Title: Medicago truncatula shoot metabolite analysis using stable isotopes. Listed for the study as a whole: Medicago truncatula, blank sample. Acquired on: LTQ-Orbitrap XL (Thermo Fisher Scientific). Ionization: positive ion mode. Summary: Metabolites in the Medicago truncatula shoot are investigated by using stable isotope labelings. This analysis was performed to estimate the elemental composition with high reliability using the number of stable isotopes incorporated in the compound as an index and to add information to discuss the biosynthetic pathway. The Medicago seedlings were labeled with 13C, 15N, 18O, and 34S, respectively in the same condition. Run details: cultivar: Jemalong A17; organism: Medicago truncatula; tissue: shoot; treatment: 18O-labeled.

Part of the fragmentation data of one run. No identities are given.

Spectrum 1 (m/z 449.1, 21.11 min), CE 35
strong (>30%): 181.1 287.2 357.1 405.3 431.1
medium (5-30%): 272.9 304.6 317.3 363.2 368.2 403.1 413.3 417.2 429.3 430.5 432.5 439.4 440.3

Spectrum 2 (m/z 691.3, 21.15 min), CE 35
strong (>30%): 321.2 341.1 651.3 671.3
medium (5-30%): 263.1 303.2 305.2 323.3 343.1 530.4 639.1 650.5 652.4 653.4 659.3 670.5 672.4 673.3

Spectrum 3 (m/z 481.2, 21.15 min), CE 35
strong (>30%): 213.2 389.2 435.3 437.4 449.3 461.2 462.5 463.2 472.0
medium (5-30%): 211.2 233.2 338.2 369.3 445.3 448.7 460.5 464.1 464.8

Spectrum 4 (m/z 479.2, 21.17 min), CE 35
strong (>30%): 211.1 433.0 435.3 458.0 458.7 461.2
medium (5-30%): 231.2 316.4 387.2 397.7 434.2 447.3 456.5 459.5 460.5 462.2 469.4 470.3

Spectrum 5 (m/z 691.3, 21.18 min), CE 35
strong (>30%): 321.2 341.2 651.2 671.3
medium (5-30%): 261.2 303.2 305.3 323.2 343.3 530.3 638.7 639.3 650.1 652.4 653.4 659.3 670.6 673.3

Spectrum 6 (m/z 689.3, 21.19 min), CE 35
strong (>30%): 321.2 341.0 637.2 649.3 651.2 669.2 671.3
medium (5-30%): 301.3 303.3 319.3 323.3 339.2 639.1 648.7 650.5 656.6 657.4 670.5

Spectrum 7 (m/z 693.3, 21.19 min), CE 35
strong (>30%): 323.3 343.2 653.2 673.2
medium (5-30%): 263.3 303.2 305.2 322.4 341.1 342.4 533.4 640.0 641.1 652.5 655.3 661.3 672.4 675.2

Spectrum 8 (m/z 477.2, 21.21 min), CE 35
strong (>30%): 209.0 433.3 456.8 458.3 459.2
medium (5-30%): 137.1 139.1 208.3 211.0 229.3 231.1 249.0 251.0 431.2 432.4 441.1 455.4 460.3

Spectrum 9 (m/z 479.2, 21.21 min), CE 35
strong (>30%): 211.2 231.1 433.1 435.3 458.6 461.2
medium (5-30%): 210.3 417.1 423.1 434.6 443.1 447.4 456.8 459.5 460.4 462.3 463.5 469.4

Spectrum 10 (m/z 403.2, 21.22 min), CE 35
strong (>30%): 385.2 386.2
medium (5-30%): 322.1 349.2 367.3 368.2
weak (<5%): 133.1 340.2 341.3 350.3

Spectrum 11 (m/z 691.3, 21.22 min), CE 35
strong (>30%): 341.1 639.1 651.3 671.2
medium (5-30%): 303.2 321.2 323.2 343.2 518.3 530.3 641.2 650.2 652.3 653.2 659.2 670.2 672.4 673.4

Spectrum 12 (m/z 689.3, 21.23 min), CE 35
strong (>30%): 321.3 341.1 649.1 651.2 657.3 669.3 671.3
medium (5-30%): 301.3 303.3 319.2 339.2 516.1 518.3 528.4 637.3 639.3 668.6 670.6

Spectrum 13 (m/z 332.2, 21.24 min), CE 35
strong (>30%): 193.1 211.1 314.3 315.1
medium (5-30%): 122.1 133.2 175.1 297.1 316.1
weak (<5%): 194.2 212.1 296.3

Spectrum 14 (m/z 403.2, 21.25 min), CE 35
strong (>30%): 385.2 386.2
medium (5-30%): 349.2 367.2 368.2
weak (<5%): 133.1 322.2 340.2 341.2

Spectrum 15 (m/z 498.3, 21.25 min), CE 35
strong (>30%): 213.2 453.3 454.3
medium (5-30%): 233.2 411.2 435.1 443.1 461.1 463.0 466.2 479.5 480.5 481.2
weak (<5%): 211.1 249.2 445.2 455.4 478.4

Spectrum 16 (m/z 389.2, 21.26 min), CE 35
strong (>30%): 227.2
medium (5-30%): 226.5 345.3
weak (<5%): 225.2

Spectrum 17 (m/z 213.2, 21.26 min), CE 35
strong (>30%): 153.2 169.2
medium (5-30%): 85.1 109.1
weak (<5%): 123.1 133.2 173.1 193.1

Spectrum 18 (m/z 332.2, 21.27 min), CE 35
strong (>30%): 193.1 211.1 314.4 315.1
medium (5-30%): 121.9 133.1 175.1 194.3 212.1 296.4 297.2 316.1
weak (<5%): 151.2

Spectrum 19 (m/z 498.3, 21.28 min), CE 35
strong (>30%): 213.2 454.3 481.1
medium (5-30%): 211.3 233.0 412.3 425.1 435.2 443.2 445.2 453.2 461.1 463.0 478.3 480.3
weak (<5%): 153.1 193.1 455.5

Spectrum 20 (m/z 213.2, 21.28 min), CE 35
strong (>30%): 153.1 169.2
medium (5-30%): 109.1
weak (<5%): 85.1 107.0 123.0 133.1 173.2

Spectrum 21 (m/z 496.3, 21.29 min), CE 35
strong (>30%): 453.4 478.4
medium (5-30%): 201.3 211.1 242.5 278.4 279.4 281.5 289.3 298.1 316.4 326.2 356.5 413.0 433.1 452.2 454.5 479.4

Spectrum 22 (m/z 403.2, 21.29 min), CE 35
strong (>30%): 385.2 386.2
medium (5-30%): 349.2 367.2 368.1
weak (<5%): 133.1 322.3 341.3 350.2

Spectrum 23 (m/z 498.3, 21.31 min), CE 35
strong (>30%): 213.1 481.0
medium (5-30%): 211.2 212.3 233.3 443.0 445.3 455.3 461.2 462.3 463.1 480.2
weak (<5%): 169.1 231.1 413.4 425.3 453.4 460.2

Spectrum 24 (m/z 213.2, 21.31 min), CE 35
strong (>30%): 153.1 169.2
medium (5-30%): 109.1
weak (<5%): 85.0 107.1 133.1 173.2

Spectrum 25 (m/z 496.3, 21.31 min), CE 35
strong (>30%): 453.4
medium (5-30%): 177.1 231.1 282.3 286.2 288.5 334.3 384.2 392.2 411.4 435.2 452.7 458.4 469.8 478.3 479.4 486.9 487.9

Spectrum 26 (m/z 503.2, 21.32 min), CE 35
strong (>30%): 459.3
medium (5-30%): 291.3 417.3 458.5 483.3
weak (<5%): 439.3 441.4

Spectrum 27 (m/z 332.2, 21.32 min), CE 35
strong (>30%): 193.2 211.1 314.3 315.1
medium (5-30%): 122.1 133.1 175.1 296.3 297.0

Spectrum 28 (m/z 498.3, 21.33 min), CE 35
strong (>30%): 213.2 481.0
medium (5-30%): 169.2 211.2 212.5 232.6 233.3 443.2 445.2 455.3 460.4 461.1 462.2 463.2 480.2
weak (<5%): 153.2 193.1 442.4

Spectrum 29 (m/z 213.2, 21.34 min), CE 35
strong (>30%): 153.1 169.2
medium (5-30%): 109.2
weak (<5%): 85.0 107.1 133.1 149.1 173.2

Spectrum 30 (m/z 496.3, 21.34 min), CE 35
strong (>30%): 452.4 453.4
medium (5-30%): 231.3 261.3 271.2 278.2 283.5 289.3 328.2 423.1 436.7 438.4 450.4 475.6 477.0 478.3 479.2
weak (<5%): 213.4
